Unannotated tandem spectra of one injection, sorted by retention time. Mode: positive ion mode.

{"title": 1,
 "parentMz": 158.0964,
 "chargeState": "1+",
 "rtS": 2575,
 "mz_values": [56.9655, 74.9380, 76.9334, 106.9921, 115.9641, 116.9614, 117.9595, 125.0024, 133.9744, 158.0961],
 "intensity_values": [15, 26, 13, 11, 100, 12, 57, 12, 15, 64]}

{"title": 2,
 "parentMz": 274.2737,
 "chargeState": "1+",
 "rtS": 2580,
 "mz_values": [57.0706, 119.0492, 133.1010, 147.1166, 189.0430, 208.9547, 210.9499, 235.1686, 272.3216, 274.2735],
 "intensity_values": [3, 12, 4, 3, 4, 5, 5, 8, 100, 22]}

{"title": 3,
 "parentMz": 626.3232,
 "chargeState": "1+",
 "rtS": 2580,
 "mz_values": [94.0654, 119.0605, 211.0854, 212.1179, 213.1215, 219.1739, 220.1775, 313.1449, 314.1463, 406.2001],
 "intensity_values": [3, 4, 2, 100, 14, 32, 8, 7, 3, 3]}

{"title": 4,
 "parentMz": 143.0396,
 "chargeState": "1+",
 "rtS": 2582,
 "mz_values": [56.9655, 61.0078, 70.0131, 79.0183, 88.0235, 102.0132, 118.9674, 120.0236, 121.9661, 122.0192],
 "intensity_values": [10, 3, 34, 100, 36, 4, 3, 23, 4, 3]}

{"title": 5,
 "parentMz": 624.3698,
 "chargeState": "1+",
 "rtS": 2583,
 "mz_values": [119.0856, 212.1179, 213.1212, 219.1525, 219.1740, 220.1775, 288.1490, 313.1444, 314.1478, 406.2019],
 "intensity_values": [4, 100, 5, 3, 92, 17, 4, 24, 6, 9]}

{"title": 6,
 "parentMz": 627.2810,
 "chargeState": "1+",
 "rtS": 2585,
 "mz_values": [212.1180, 213.1212, 219.1739, 220.1778, 313.1434, 314.1497, 507.2385, 567.2598, 568.2589, 627.2807],
 "intensity_values": [100, 19, 25, 17, 4, 5, 4, 16, 7, 42]}

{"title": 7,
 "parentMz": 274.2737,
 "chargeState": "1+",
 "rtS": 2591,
 "mz_values": [57.0705, 119.0492, 133.1015, 147.1165, 188.2285, 208.9544, 210.9500, 235.1688, 272.3217, 274.2735],
 "intensity_values": [3, 16, 3, 3, 3, 7, 6, 15, 100, 27]}

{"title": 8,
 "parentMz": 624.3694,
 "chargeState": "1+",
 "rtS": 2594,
 "mz_values": [95.0858, 212.1177, 213.1209, 219.1739, 220.1774, 288.1485, 313.1441, 314.1463, 406.2027, 407.2042],
 "intensity_values": [3, 41, 4, 100, 16, 7, 20, 5, 14, 4]}

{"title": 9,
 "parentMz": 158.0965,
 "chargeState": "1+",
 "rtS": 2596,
 "mz_values": [56.9655, 74.9380, 76.9334, 106.9921, 115.9641, 116.9615, 117.9595, 125.0024, 133.9745, 158.0961],
 "intensity_values": [13, 26, 13, 10, 100, 13, 56, 11, 16, 64]}

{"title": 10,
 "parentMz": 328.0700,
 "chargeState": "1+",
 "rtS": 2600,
 "mz_values": [55.0549, 69.0341, 88.0219, 89.0602, 98.9844, 105.0701, 116.0529, 119.0490, 174.9918, 254.2473],
 "intensity_values": [4, 4, 17, 3, 100, 4, 5, 3, 8, 15]}

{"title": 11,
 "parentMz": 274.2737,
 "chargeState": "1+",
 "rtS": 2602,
 "mz_values": [57.0705, 105.0701, 119.0491, 133.1011, 187.2244, 208.9547, 210.9496, 235.1686, 272.3216, 274.2734],
 "intensity_values": [3, 3, 15, 2, 3, 5, 3, 19, 100, 26]}

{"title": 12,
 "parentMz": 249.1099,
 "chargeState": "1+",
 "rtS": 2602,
 "mz_values": [98.9844, 119.0491, 124.9908, 143.0013, 161.0117, 161.0958, 163.0275, 166.0173, 179.0222, 184.0277],
 "intensity_values": [12, 8, 26, 81, 100, 7, 5, 10, 15, 16]}

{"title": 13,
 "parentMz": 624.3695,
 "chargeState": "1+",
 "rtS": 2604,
 "mz_values": [203.1427, 212.1178, 213.1211, 219.1739, 220.1771, 288.1489, 313.1441, 314.1464, 406.2018, 407.2050],
 "intensity_values": [3, 41, 4, 100, 14, 6, 22, 5, 12, 2]}

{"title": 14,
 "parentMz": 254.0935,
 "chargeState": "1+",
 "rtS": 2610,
 "mz_values": [57.0706, 98.9756, 98.9844, 118.0652, 119.0492, 120.0525, 195.0913, 205.0379, 212.1180, 237.0429],
 "intensity_values": [11, 9, 18, 9, 100, 9, 7, 6, 13, 5]}

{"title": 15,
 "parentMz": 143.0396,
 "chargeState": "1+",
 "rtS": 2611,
 "mz_values": [55.0549, 56.9654, 61.0079, 70.0131, 79.0183, 88.0235, 102.0132, 120.0235, 121.9661, 122.0192],
 "intensity_values": [3, 10, 3, 33, 100, 36, 4, 19, 4, 3]}

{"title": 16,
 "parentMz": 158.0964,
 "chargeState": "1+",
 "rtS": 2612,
 "mz_values": [56.9655, 74.9380, 76.9335, 115.9641, 116.9615, 117.9595, 125.0025, 133.9745, 135.9699, 158.0961],
 "intensity_values": [13, 26, 12, 100, 12, 56, 10, 17, 9, 59]}

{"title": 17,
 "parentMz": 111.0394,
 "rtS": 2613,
 "mz_values": [69.0704, 71.0610, 77.9993, 87.0044, 88.0046, 89.0020, 96.0095, 97.0098, 98.0075, 100.0114],
 "intensity_values": [18, 10, 15, 100, 67, 24, 9, 26, 13, 7]}

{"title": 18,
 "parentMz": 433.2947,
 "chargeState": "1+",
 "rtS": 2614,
 "mz_values": [212.1178, 213.1210, 214.1245, 219.1738, 220.1772, 221.1802, 431.2875],
 "intensity_values": [57, 57, 8, 80, 100, 19, 7]}

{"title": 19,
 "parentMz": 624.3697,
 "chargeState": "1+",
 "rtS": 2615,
 "mz_values": [203.1425, 212.1178, 213.1215, 219.1739, 220.1775, 288.1487, 313.1442, 314.1476, 406.2014, 407.2039],
 "intensity_values": [3, 41, 6, 100, 13, 6, 22, 6, 13, 5]}

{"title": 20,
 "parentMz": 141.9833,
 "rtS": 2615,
 "mz_values": [55.0549, 56.9655, 61.0078, 70.0131, 79.0183, 88.0235, 102.0132, 116.9720, 118.9674, 120.0236],
 "intensity_values": [4, 10, 3, 34, 100, 36, 4, 3, 3, 20]}

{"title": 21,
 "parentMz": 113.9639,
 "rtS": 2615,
 "mz_values": [62.0244, 71.0296, 72.0284, 72.9377, 80.0348, 81.9963, 89.0021, 91.0015, 91.9999, 98.0075],
 "intensity_values": [9, 100, 14, 7, 18, 9, 10, 33, 23, 5]}

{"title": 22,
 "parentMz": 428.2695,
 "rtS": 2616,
 "mz_values": [212.1174, 219.1733],
 "intensity_values": [88, 100]}

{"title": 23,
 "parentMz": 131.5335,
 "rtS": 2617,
 "mz_values": [77.9992, 78.9994, 87.0044, 88.0046, 89.0023, 97.0098, 98.0075, 113.9637, 115.9641, 117.9595],
 "intensity_values": [5, 6, 35, 100, 44, 43, 20, 13, 23, 9]}

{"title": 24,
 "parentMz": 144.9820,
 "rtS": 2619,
 "mz_values": [56.9655, 70.0131, 79.0183, 81.0147, 84.9601, 88.0235, 97.0078, 120.0235, 121.9661, 122.0192],
 "intensity_values": [12, 36, 100, 6, 5, 30, 4, 21, 26, 25]}

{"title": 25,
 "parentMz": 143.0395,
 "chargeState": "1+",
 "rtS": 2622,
 "mz_values": [56.9654, 61.0078, 70.0131, 79.0183, 88.0235, 102.0132, 118.9674, 120.0235, 121.9661, 122.0191],
 "intensity_values": [10, 3, 34, 100, 39, 4, 3, 21, 5, 3]}

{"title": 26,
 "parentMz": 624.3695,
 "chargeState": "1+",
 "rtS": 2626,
 "mz_values": [212.1178, 213.1208, 219.1739, 220.1773, 288.1487, 313.1443, 314.1466, 406.2026, 407.2046],
 "intensity_values": [38, 5, 100, 13, 7, 22, 4, 13, 4]}

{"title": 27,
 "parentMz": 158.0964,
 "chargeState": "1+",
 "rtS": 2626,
 "mz_values": [56.9655, 74.9380, 76.9335, 106.9921, 115.9641, 116.9614, 117.9595, 125.0025, 133.9745, 158.0961],
 "intensity_values": [12, 25, 13, 9, 100, 11, 55, 9, 16, 57]}

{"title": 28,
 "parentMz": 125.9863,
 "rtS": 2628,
 "mz_values": [56.9655, 60.9583, 72.0096, 81.0148, 81.0702, 83.0132, 84.9601, 90.0200, 92.0184, 102.9704],
 "intensity_values": [4, 15, 13, 45, 5, 7, 100, 16, 4, 6]}

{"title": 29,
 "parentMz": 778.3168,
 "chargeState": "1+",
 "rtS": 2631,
 "mz_values": [158.9961, 170.9963, 261.0274, 275.0438, 279.0384, 293.0536, 311.0650, 317.1789, 321.0487, 455.1038],
 "intensity_values": [19, 18, 67, 33, 59, 57, 16, 23, 100, 24]}

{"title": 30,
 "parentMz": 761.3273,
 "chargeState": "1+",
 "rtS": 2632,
 "mz_values": [212.1179, 219.1733, 261.0275, 275.0435, 279.0384, 293.0537, 311.0650, 317.1787, 321.0492, 455.1069],
 "intensity_values": [20, 23, 61, 22, 60, 96, 18, 20, 100, 30]}

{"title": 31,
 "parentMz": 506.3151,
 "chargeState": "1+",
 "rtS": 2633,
 "mz_values": [105.0699, 212.1178, 219.1522, 219.1740, 220.1768, 270.3149, 271.3188, 288.1490, 289.1526, 345.1842],
 "intensity_values": [4, 8, 4, 100, 15, 16, 4, 48, 12, 3]}

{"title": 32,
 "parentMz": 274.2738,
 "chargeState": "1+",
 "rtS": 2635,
 "mz_values": [57.0706, 84.9600, 105.0702, 119.0492, 186.9581, 208.9547, 210.9502, 235.1688, 272.3218, 274.2739],
 "intensity_values": [4, 4, 4, 5, 3, 9, 8, 26, 100, 24]}

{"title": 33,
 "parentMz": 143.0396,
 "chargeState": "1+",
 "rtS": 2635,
 "mz_values": [56.9655, 61.0078, 70.0131, 79.0183, 88.0235, 102.0132, 118.9674, 120.0236, 121.9662, 122.0192],
 "intensity_values": [10, 3, 33, 100, 37, 3, 2, 18, 5, 3]}

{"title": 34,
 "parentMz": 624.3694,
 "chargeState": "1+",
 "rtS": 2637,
 "mz_values": [212.1180, 213.1215, 219.1740, 220.1774, 288.1481, 313.1437, 314.1486, 406.2026, 407.2048, 430.2845],
 "intensity_values": [41, 6, 100, 16, 5, 25, 5, 12, 4, 2]}

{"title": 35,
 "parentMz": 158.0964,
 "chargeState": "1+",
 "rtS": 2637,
 "mz_values": [56.9655, 74.9381, 76.9334, 115.9641, 116.9614, 117.9596, 125.0024, 133.9745, 135.9699, 158.0961],
 "intensity_values": [12, 25, 13, 100, 10, 57, 8, 15, 9, 61]}

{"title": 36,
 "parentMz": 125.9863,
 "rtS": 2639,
 "mz_values": [60.9583, 69.0704, 72.0095, 81.0148, 81.0704, 83.0133, 84.9601, 90.0199, 92.0184, 102.9706],
 "intensity_values": [15, 4, 12, 51, 5, 9, 100, 20, 3, 6]}

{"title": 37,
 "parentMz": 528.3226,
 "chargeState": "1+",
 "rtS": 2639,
 "mz_values": [89.0601, 133.0859, 212.1179, 219.1523, 219.1740, 220.1769, 292.1436, 293.1472, 310.1544, 311.1573],
 "intensity_values": [7, 4, 12, 4, 100, 17, 20, 5, 54, 10]}

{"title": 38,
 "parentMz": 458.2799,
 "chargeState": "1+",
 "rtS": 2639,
 "mz_values": [119.0603, 195.0914, 212.1178, 219.1741, 220.1775, 223.0852, 234.1844, 240.1125, 241.1159, 249.1840],
 "intensity_values": [8, 5, 11, 100, 16, 6, 5, 49, 8, 12]}

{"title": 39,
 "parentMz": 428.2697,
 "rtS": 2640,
 "mz_values": [212.1175, 219.1734, 428.2681],
 "intensity_values": [87, 100, 3]}

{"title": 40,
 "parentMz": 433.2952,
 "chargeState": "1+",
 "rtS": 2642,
 "mz_values": [212.1178, 213.1210, 214.1245, 219.1738, 220.1772, 221.1802, 431.2876],
 "intensity_values": [53, 57, 7, 76, 100, 18, 6]}

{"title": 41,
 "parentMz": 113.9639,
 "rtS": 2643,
 "mz_values": [62.0244, 71.0296, 72.0284, 72.9377, 80.0348, 81.9963, 82.9948, 89.0020, 91.0015, 91.9999],
 "intensity_values": [8, 100, 13, 6, 18, 7, 5, 9, 36, 23]}

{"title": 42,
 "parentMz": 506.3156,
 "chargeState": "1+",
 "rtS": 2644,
 "mz_values": [89.0601, 195.0915, 212.1181, 219.1740, 220.1771, 270.3150, 271.3188, 288.1490, 289.1523, 345.1813],
 "intensity_values": [4, 3, 7, 100, 20, 23, 3, 55, 14, 3]}

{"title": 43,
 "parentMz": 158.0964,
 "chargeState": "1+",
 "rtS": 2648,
 "mz_values": [56.9655, 74.9380, 76.9335, 115.9641, 116.9615, 117.9596, 125.0024, 133.9745, 135.9699, 158.0961],
 "intensity_values": [11, 27, 13, 100, 11, 56, 8, 16, 10, 57]}

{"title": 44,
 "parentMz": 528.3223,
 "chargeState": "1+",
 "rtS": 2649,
 "mz_values": [89.0599, 133.0857, 212.1176, 219.1740, 220.1772, 292.1439, 293.1474, 310.1543, 311.1567, 528.3182],
 "intensity_values": [4, 2, 7, 100, 17, 24, 6, 59, 12, 5]}

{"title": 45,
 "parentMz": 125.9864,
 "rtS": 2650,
 "mz_values": [56.9655, 60.9583, 72.0096, 81.0148, 81.0703, 83.0132, 84.9601, 90.0199, 102.9704, 109.1012],
 "intensity_values": [3, 14, 13, 46, 4, 8, 100, 16, 6, 3]}

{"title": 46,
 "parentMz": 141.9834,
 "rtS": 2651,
 "mz_values": [56.9655, 61.0079, 70.0131, 79.0183, 88.0235, 102.0133, 116.9720, 118.9673, 120.0236],
 "intensity_values": [11, 3, 36, 100, 35, 4, 3, 3, 17]}

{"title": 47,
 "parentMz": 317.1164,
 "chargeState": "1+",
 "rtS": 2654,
 "mz_values": [60.0451, 121.0647, 219.1743, 235.0635, 253.0741, 254.0778, 255.0531, 271.0847, 272.0885, 282.2792],
 "intensity_values": [21, 5, 6, 26, 100, 12, 5, 37, 6, 6]}

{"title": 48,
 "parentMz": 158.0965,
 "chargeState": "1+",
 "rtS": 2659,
 "mz_values": [56.9655, 74.9380, 76.9334, 115.9641, 116.9615, 117.9595, 125.0025, 133.9745, 135.9698, 158.0961],
 "intensity_values": [11, 26, 13, 100, 10, 55, 7, 14, 9, 53]}

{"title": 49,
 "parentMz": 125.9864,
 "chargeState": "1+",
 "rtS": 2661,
 "mz_values": [56.9655, 60.9584, 72.0096, 81.0148, 81.0704, 83.0133, 84.9601, 90.0200, 102.9705, 109.1013],
 "intensity_values": [4, 17, 13, 51, 4, 7, 100, 19, 8, 4]}

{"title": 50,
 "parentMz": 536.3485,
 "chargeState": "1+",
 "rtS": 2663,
 "mz_values": [119.0492, 212.1176, 219.1743, 299.0609, 404.2311, 405.2373, 420.2587, 518.3369, 519.3403, 536.3447],
 "intensity_values": [10, 63, 11, 24, 36, 18, 18, 100, 34, 12]}

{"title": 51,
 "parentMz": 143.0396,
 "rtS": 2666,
 "mz_values": [56.9654, 61.0078, 70.0131, 79.0183, 86.0261, 88.0235, 118.9673, 120.0235, 121.9661, 122.0191],
 "intensity_values": [10, 2, 32, 100, 2, 34, 3, 15, 4, 3]}

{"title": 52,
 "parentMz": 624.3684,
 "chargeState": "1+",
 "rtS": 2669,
 "mz_values": [203.1424, 212.1179, 213.1215, 219.1739, 220.1772, 288.1475, 313.1440, 314.1466, 406.2025, 407.2040],
 "intensity_values": [3, 41, 6, 100, 13, 4, 25, 4, 15, 3]}

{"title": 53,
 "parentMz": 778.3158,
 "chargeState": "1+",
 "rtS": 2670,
 "mz_values": [158.9963, 261.0274, 275.0429, 279.0382, 291.0385, 293.0539, 311.0640, 317.1782, 321.0486, 455.1063],
 "intensity_values": [22, 60, 29, 61, 16, 76, 17, 19, 100, 37]}

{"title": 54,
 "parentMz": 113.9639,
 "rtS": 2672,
 "mz_values": [62.0244, 71.0296, 72.0284, 72.9377, 80.0348, 81.9963, 89.0020, 91.0015, 91.9999, 98.0076],
 "intensity_values": [8, 100, 14, 7, 19, 8, 11, 39, 25, 6]}

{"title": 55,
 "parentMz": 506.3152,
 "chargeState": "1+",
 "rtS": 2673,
 "mz_values": [105.0699, 184.0731, 212.1184, 219.1740, 220.1780, 270.3150, 271.3186, 277.1368, 288.1489, 289.1521],
 "intensity_values": [6, 7, 7, 100, 16, 77, 17, 7, 55, 10]}

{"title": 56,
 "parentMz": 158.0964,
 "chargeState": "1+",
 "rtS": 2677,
 "mz_values": [56.9655, 74.9380, 76.9334, 115.9641, 116.9614, 117.9595, 125.0024, 133.9745, 135.9699, 158.0961],
 "intensity_values": [9, 28, 14, 100, 11, 56, 8, 17, 9, 47]}

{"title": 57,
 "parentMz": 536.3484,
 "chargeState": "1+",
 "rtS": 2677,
 "mz_values": [119.0490, 212.1178, 299.0603, 404.2316, 405.2373, 420.2636, 421.2675, 518.3372, 519.3410, 536.3464],
 "intensity_values": [9, 54, 7, 26, 14, 15, 6, 100, 39, 14]}

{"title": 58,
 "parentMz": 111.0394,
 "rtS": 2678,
 "mz_values": [67.0548, 69.0705, 71.0609, 77.9992, 87.0044, 88.0046, 89.0020, 96.0096, 97.0098, 98.0075],
 "intensity_values": [7, 11, 12, 18, 100, 84, 34, 10, 39, 16]}

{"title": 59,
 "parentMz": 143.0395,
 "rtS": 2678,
 "mz_values": [56.9654, 61.0078, 70.0131, 79.0183, 86.0260, 88.0235, 102.0132, 120.0235, 121.9661, 122.0192],
 "intensity_values": [10, 3, 35, 100, 2, 36, 2, 14, 5, 3]}

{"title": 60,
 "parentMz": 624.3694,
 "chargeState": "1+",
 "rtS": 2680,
 "mz_values": [203.1424, 212.1179, 213.1208, 219.1740, 220.1775, 288.1485, 313.1439, 314.1481, 406.2028, 407.2029],
 "intensity_values": [3, 39, 5, 100, 14, 3, 24, 6, 13, 4]}

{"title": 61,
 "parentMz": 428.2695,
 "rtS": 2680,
 "mz_values": [212.1175, 219.1735, 428.2684],
 "intensity_values": [88, 100, 4]}

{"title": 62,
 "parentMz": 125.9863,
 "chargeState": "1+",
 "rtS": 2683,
 "mz_values": [56.9655, 60.9583, 72.0095, 81.0147, 81.0702, 83.0132, 84.9601, 90.0199, 102.9705, 124.0394],
 "intensity_values": [3, 16, 13, 51, 4, 9, 100, 19, 6, 4]}

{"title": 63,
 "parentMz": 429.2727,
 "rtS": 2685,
 "mz_values": [212.1177, 213.1211, 219.1738, 220.1772, 429.2715],
 "intensity_values": [89, 6, 100, 8, 2]}

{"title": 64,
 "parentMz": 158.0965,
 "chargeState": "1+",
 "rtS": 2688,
 "mz_values": [56.9655, 74.9380, 76.9334, 115.9641, 116.9615, 117.9595, 128.9506, 133.9745, 135.9699, 158.0961],
 "intensity_values": [10, 26, 12, 100, 11, 54, 7, 16, 10, 53]}

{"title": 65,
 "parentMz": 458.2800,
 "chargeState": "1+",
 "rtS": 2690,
 "mz_values": [89.0599, 94.0654, 119.0602, 195.0907, 219.1739, 220.1772, 240.1126, 241.1156, 265.1084, 366.1329],
 "intensity_values": [4, 11, 4, 8, 100, 18, 50, 8, 4, 7]}

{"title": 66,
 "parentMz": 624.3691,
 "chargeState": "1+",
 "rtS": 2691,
 "mz_values": [81.0701, 212.1177, 213.1207, 219.1739, 220.1772, 288.1494, 313.1440, 314.1469, 406.2029, 407.2070],
 "intensity_values": [2, 37, 5, 100, 14, 6, 20, 5, 13, 3]}

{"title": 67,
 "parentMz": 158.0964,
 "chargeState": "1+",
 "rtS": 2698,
 "mz_values": [56.9655, 74.9380, 76.9335, 92.9484, 115.9641, 116.9615, 117.9596, 133.9745, 135.9699, 158.0961],
 "intensity_values": [9, 26, 13, 6, 100, 10, 53, 15, 9, 53]}

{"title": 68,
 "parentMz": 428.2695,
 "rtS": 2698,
 "mz_values": [212.1177, 219.1737, 428.2686],
 "intensity_values": [88, 100, 14]}

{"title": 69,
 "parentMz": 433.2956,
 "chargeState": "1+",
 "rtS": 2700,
 "mz_values": [94.0654, 212.1177, 213.1210, 214.1244, 219.1738, 220.1772, 221.1802, 431.2874],
 "intensity_values": [2, 56, 57, 8, 77, 100, 18, 6]}

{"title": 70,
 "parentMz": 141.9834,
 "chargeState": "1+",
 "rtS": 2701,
 "mz_values": [56.9655, 61.0079, 70.0131, 79.0183, 88.0235, 102.0132, 116.9719, 118.9673, 120.0235],
 "intensity_values": [10, 4, 38, 100, 36, 3, 3, 3, 11]}

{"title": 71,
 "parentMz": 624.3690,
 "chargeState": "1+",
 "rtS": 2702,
 "mz_values": [212.1177, 213.1208, 219.1739, 220.1773, 283.1684, 288.1483, 313.1439, 314.1467, 406.2024, 407.2060],
 "intensity_values": [38, 5, 100, 14, 7, 7, 26, 6, 13, 4]}

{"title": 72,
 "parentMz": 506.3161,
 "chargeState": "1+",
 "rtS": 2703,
 "mz_values": [89.0600, 105.0699, 195.0911, 212.1179, 219.1740, 220.1777, 270.3148, 271.3177, 288.1489, 289.1517],
 "intensity_values": [4, 5, 6, 7, 100, 17, 13, 3, 47, 9]}

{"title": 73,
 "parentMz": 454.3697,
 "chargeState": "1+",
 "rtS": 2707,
 "mz_values": [55.0549, 73.0654, 89.0599, 101.0600, 102.0634, 123.1167, 219.1740, 220.1773, 335.1892],
 "intensity_values": [8, 7, 2, 35, 6, 3, 100, 16, 2]}

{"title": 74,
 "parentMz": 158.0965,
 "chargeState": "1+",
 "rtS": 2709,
 "mz_values": [56.9655, 74.9381, 76.9335, 115.9641, 116.9614, 117.9596, 128.9508, 133.9745, 135.9699, 158.0961],
 "intensity_values": [9, 28, 13, 100, 10, 56, 6, 18, 9, 54]}

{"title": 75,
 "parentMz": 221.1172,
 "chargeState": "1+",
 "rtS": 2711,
 "mz_values": [57.0706, 119.0492, 185.1028, 203.1428, 204.1461, 205.1593, 219.1740],
 "intensity_values": [2, 9, 4, 14, 5, 4, 100]}

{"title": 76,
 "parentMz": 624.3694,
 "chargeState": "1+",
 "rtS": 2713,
 "mz_values": [203.1427, 212.1179, 213.1211, 219.1740, 220.1773, 288.1486, 313.1440, 314.1475, 406.2022, 407.2066],
 "intensity_values": [3, 35, 5, 100, 13, 6, 23, 4, 13, 5]}

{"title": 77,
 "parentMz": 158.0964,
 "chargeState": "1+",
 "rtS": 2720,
 "mz_values": [56.9655, 74.9381, 76.9335, 92.9485, 115.9642, 116.9615, 117.9596, 133.9745, 135.9700, 158.0961],
 "intensity_values": [10, 26, 13, 6, 100, 10, 55, 16, 10, 55]}

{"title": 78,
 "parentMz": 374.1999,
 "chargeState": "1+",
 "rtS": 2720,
 "mz_values": [72.0812, 95.0858, 119.0491, 315.1623, 316.1656, 333.1731, 334.1762, 351.1841, 352.1880, 356.1896],
 "intensity_values": [2, 3, 3, 82, 17, 100, 22, 17, 4, 7]}

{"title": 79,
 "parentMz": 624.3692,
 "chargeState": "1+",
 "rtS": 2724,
 "mz_values": [212.1178, 213.1208, 219.1739, 220.1771, 288.1495, 313.1438, 314.1476, 371.2568, 406.2032, 407.2062],
 "intensity_values": [42, 5, 100, 16, 4, 23, 5, 2, 15, 4]}

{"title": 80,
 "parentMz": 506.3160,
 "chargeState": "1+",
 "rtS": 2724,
 "mz_values": [67.0548, 95.0859, 105.0704, 109.1011, 195.0918, 212.1185, 219.1739, 220.1774, 288.1490, 289.1521],
 "intensity_values": [4, 4, 4, 5, 5, 6, 100, 14, 47, 11]}

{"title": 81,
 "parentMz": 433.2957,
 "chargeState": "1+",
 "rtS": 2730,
 "mz_values": [94.0654, 119.0604, 212.1178, 213.1211, 214.1245, 219.1739, 220.1772, 221.1803, 431.2876],
 "intensity_values": [2, 2, 66, 67, 8, 80, 100, 18, 8]}

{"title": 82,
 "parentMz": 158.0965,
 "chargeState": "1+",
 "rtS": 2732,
 "mz_values": [56.9655, 74.9380, 76.9335, 92.9484, 115.9641, 116.9614, 117.9595, 133.9745, 135.9698, 158.0961],
 "intensity_values": [8, 25, 12, 5, 100, 9, 55, 15, 9, 55]}

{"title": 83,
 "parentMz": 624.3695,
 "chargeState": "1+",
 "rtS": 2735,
 "mz_values": [203.1425, 212.1178, 213.1208, 219.1740, 220.1776, 288.1480, 313.1443, 314.1471, 406.2033, 407.2068],
 "intensity_values": [3, 37, 5, 100, 14, 4, 22, 4, 12, 4]}

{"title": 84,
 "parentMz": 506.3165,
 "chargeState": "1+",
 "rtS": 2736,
 "mz_values": [67.0548, 95.0856, 105.0700, 195.0914, 212.1180, 219.1740, 220.1775, 270.3146, 288.1490, 289.1521],
 "intensity_values": [3, 3, 3, 5, 4, 100, 15, 2, 45, 8]}

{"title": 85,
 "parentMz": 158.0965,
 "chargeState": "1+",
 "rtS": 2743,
 "mz_values": [56.9655, 74.9380, 76.9335, 92.9483, 115.9641, 116.9615, 117.9595, 133.9745, 135.9699, 158.0961],
 "intensity_values": [9, 25, 13, 6, 100, 9, 55, 16, 8, 53]}

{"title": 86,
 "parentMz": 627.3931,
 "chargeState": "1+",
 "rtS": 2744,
 "mz_values": [212.1179, 219.1741, 220.1776, 315.1624, 316.1657, 333.1730, 334.1762, 351.1835, 352.1869, 356.1890],
 "intensity_values": [4, 7, 4, 59, 12, 100, 20, 26, 5, 6]}

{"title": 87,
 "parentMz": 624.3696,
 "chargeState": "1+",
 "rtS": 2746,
 "mz_values": [212.1178, 213.1208, 219.1740, 220.1773, 288.1485, 313.1440, 314.1466, 331.1341, 406.2030, 407.2042],
 "intensity_values": [42, 7, 100, 17, 6, 23, 6, 7, 14, 4]}

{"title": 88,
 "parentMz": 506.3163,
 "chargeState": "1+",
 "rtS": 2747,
 "mz_values": [195.0910, 212.1169, 219.1739, 220.1773, 270.3159, 288.1490, 289.1523, 504.3002],
 "intensity_values": [4, 3, 100, 17, 4, 48, 12, 2]}

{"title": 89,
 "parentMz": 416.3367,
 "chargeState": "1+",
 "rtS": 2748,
 "mz_values": [145.0493, 256.2629, 257.2662, 315.1624, 316.1660, 333.1730, 334.1763, 351.1835, 352.1872, 356.1890],
 "intensity_values": [5, 23, 4, 67, 15, 100, 26, 25, 7, 5]}

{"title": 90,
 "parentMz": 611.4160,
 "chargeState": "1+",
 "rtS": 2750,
 "mz_values": [219.1734, 299.1852, 300.1872, 315.1638, 317.1957, 318.1980, 333.1729, 334.1748, 335.2066, 336.2079],
 "intensity_values": [18, 45, 13, 24, 100, 31, 37, 11, 34, 10]}

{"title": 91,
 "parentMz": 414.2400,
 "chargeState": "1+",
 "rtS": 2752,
 "mz_values": [105.0702, 256.2628, 313.1201, 315.1625, 316.1660, 331.1347, 333.1731, 334.1764, 351.1839, 356.1889],
 "intensity_values": [4, 3, 2, 63, 6, 3, 100, 10, 23, 5]}

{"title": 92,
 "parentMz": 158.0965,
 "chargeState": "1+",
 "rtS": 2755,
 "mz_values": [56.9655, 74.9380, 76.9334, 92.9484, 115.9641, 116.9614, 117.9596, 133.9745, 135.9699, 158.0961],
 "intensity_values": [9, 27, 13, 5, 100, 9, 54, 16, 10, 53]}

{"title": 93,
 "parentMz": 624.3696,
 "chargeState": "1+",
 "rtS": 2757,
 "mz_values": [212.1179, 213.1211, 219.1740, 220.1775, 288.1492, 313.1441, 314.1465, 406.2033, 407.2070, 463.2647],
 "intensity_values": [37, 5, 100, 13, 4, 24, 5, 13, 3, 3]}

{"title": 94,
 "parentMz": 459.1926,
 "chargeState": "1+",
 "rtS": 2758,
 "mz_values": [94.0655, 195.0913, 219.1740, 220.1781, 240.1125, 265.1079, 266.1113, 366.1343, 367.1370, 391.1465],
 "intensity_values": [10, 21, 46, 9, 24, 56, 9, 100, 29, 14]}

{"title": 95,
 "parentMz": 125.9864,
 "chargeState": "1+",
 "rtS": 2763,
 "mz_values": [56.9655, 60.9584, 72.0096, 81.0148, 81.0703, 83.0133, 84.9601, 90.0199, 102.9706, 109.1015],
 "intensity_values": [4, 16, 14, 50, 5, 7, 100, 19, 7, 3]}

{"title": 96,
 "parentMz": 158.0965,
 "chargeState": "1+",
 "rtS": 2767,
 "mz_values": [56.9655, 74.9381, 76.9335, 92.9484, 115.9642, 116.9615, 117.9596, 133.9745, 135.9700, 158.0962],
 "intensity_values": [8, 27, 12, 4, 100, 8, 55, 16, 9, 49]}

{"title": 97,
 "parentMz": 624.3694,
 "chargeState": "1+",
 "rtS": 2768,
 "mz_values": [212.1179, 213.1210, 219.1740, 220.1775, 288.1483, 313.1443, 314.1479, 406.2023, 407.2062, 430.2852],
 "intensity_values": [40, 5, 100, 15, 5, 23, 6, 12, 5, 3]}

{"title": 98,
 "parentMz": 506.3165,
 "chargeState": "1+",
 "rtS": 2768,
 "mz_values": [105.0338, 195.0910, 219.1740, 220.1774, 238.1222, 288.1490, 289.1523],
 "intensity_values": [4, 4, 100, 16, 8, 47, 10]}

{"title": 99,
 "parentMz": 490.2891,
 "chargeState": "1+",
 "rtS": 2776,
 "mz_values": [89.0600, 94.0654, 105.0699, 135.0804, 195.0918, 212.1179, 213.1215, 219.1739, 220.1770, 270.1225],
 "intensity_values": [2, 3, 3, 9, 2, 100, 12, 12, 4, 3]}

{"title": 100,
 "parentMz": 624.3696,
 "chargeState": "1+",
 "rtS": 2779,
 "mz_values": [203.1432, 212.1179, 213.1213, 219.1740, 220.1773, 288.1493, 313.1441, 314.1475, 406.2025, 407.2051],
 "intensity_values": [3, 39, 5, 100, 15, 6, 24, 4, 13, 5]}

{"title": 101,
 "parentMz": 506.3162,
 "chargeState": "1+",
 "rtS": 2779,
 "mz_values": [105.0704, 195.0911, 212.1180, 219.1739, 220.1773, 288.1488, 289.1522],
 "intensity_values": [3, 4, 3, 100, 15, 48, 11]}

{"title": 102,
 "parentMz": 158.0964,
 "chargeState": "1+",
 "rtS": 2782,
 "mz_values": [56.9655, 74.9380, 76.9334, 92.9484, 115.9641, 116.9613, 117.9595, 133.9745, 135.9700, 158.0961],
 "intensity_values": [7, 26, 13, 5, 100, 8, 56, 16, 10, 50]}

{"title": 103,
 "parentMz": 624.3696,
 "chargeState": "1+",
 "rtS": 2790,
 "mz_values": [203.1426, 212.1179, 213.1213, 219.1740, 220.1774, 288.1487, 313.1441, 314.1470, 406.2027, 407.2042],
 "intensity_values": [2, 40, 5, 100, 16, 6, 26, 6, 14, 4]}

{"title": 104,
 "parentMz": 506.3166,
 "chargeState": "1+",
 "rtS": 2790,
 "mz_values": [105.0700, 195.0916, 212.1173, 219.1740, 220.1776, 288.1489, 289.1527],
 "intensity_values": [3, 4, 4, 100, 15, 45, 10]}

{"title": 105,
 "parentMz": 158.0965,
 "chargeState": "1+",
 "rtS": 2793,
 "mz_values": [56.9655, 74.9381, 76.9335, 92.9485, 115.9642, 116.9614, 117.9596, 133.9746, 135.9700, 158.0962],
 "intensity_values": [6, 28, 14, 6, 100, 8, 56, 16, 9, 47]}

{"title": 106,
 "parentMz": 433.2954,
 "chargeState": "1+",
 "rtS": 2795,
 "mz_values": [94.0654, 105.0701, 212.1178, 213.1211, 214.1245, 219.1739, 220.1772, 221.1803, 431.2875],
 "intensity_values": [2, 4, 58, 57, 8, 78, 100, 17, 7]}

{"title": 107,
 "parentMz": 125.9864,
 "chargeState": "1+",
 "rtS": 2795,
 "mz_values": [60.9584, 72.0096, 81.0148, 81.0704, 83.0133, 84.9601, 90.0200, 92.0187, 102.9706, 124.0392],
 "intensity_values": [17, 17, 55, 5, 9, 100, 20, 4, 7, 3]}

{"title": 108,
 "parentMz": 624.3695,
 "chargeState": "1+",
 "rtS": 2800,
 "mz_values": [212.1178, 213.1209, 219.1740, 220.1773, 288.1488, 313.1443, 314.1472, 406.2023, 407.2047, 430.2873],
 "intensity_values": [40, 5, 100, 14, 6, 25, 6, 13, 4, 2]}

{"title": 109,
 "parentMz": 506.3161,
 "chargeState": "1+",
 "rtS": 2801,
 "mz_values": [105.0702, 109.1013, 184.0735, 195.0914, 212.1174, 219.1740, 220.1775, 288.1491, 289.1525],
 "intensity_values": [4, 2, 2, 4, 4, 100, 15, 48, 12]}

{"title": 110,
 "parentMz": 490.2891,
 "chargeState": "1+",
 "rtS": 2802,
 "mz_values": [94.0655, 105.0700, 119.0603, 135.0806, 212.1178, 212.1389, 213.1213, 219.1739, 220.1771, 270.1224],
 "intensity_values": [4, 3, 4, 9, 100, 3, 14, 11, 3, 3]}

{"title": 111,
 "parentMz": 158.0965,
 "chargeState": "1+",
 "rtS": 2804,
 "mz_values": [56.9655, 74.9380, 76.9335, 92.9484, 115.9641, 116.9614, 117.9596, 133.9745, 135.9699, 158.0961],
 "intensity_values": [8, 28, 13, 5, 100, 9, 54, 16, 9, 49]}

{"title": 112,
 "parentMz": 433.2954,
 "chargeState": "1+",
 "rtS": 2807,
 "mz_values": [94.0654, 105.0701, 119.0491, 212.1178, 213.1211, 214.1244, 219.1739, 220.1772, 221.1803, 431.2874],
 "intensity_values": [2, 11, 5, 57, 61, 8, 79, 100, 18, 7]}

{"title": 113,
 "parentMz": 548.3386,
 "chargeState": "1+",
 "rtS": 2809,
 "mz_values": [136.0868, 137.0899, 212.1180, 213.1201, 219.1740, 220.1775, 237.1133, 330.1711, 331.1564, 548.3373],
 "intensity_values": [30, 3, 32, 5, 100, 12, 13, 15, 5, 5]}

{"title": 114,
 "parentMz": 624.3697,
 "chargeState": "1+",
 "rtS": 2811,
 "mz_values": [104.1072, 212.1179, 213.1215, 219.1740, 220.1775, 288.1489, 313.1443, 314.1475, 406.2021, 407.2047],
 "intensity_values": [4, 41, 4, 100, 16, 6, 25, 6, 13, 3]}

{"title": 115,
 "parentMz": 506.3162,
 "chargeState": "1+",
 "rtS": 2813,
 "mz_values": [81.0703, 105.0701, 195.0922, 212.1180, 219.1740, 220.1772, 288.1491, 289.1526, 504.2992],
 "intensity_values": [2, 8, 4, 4, 100, 14, 46, 9, 2]}

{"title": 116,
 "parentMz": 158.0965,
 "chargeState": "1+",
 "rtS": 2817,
 "mz_values": [56.9655, 74.9381, 76.9335, 92.9484, 115.9641, 116.9613, 117.9596, 133.9745, 135.9700, 158.0962],
 "intensity_values": [7, 28, 12, 6, 100, 7, 55, 16, 9, 48]}

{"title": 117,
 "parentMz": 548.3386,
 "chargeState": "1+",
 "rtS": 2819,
 "mz_values": [136.0869, 212.1179, 213.1214, 219.1740, 220.1776, 237.1129, 238.1162, 313.1443, 330.1710, 548.3370],
 "intensity_values": [41, 46, 6, 100, 16, 21, 3, 3, 20, 8]}

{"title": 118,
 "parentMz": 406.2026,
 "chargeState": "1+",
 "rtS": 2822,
 "mz_values": [195.0915, 212.1180, 213.1213, 313.1441, 333.1509, 341.0697, 342.0718, 359.0798, 360.0826, 406.2029],
 "intensity_values": [9, 100, 15, 8, 9, 17, 5, 29, 7, 6]}

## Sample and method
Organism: Nelumbo nucifera
Mass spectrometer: Q Exactive
Study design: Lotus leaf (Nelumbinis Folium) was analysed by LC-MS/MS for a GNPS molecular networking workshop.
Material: leaf
Method: Q Exactive
Project: Workshop molecular network
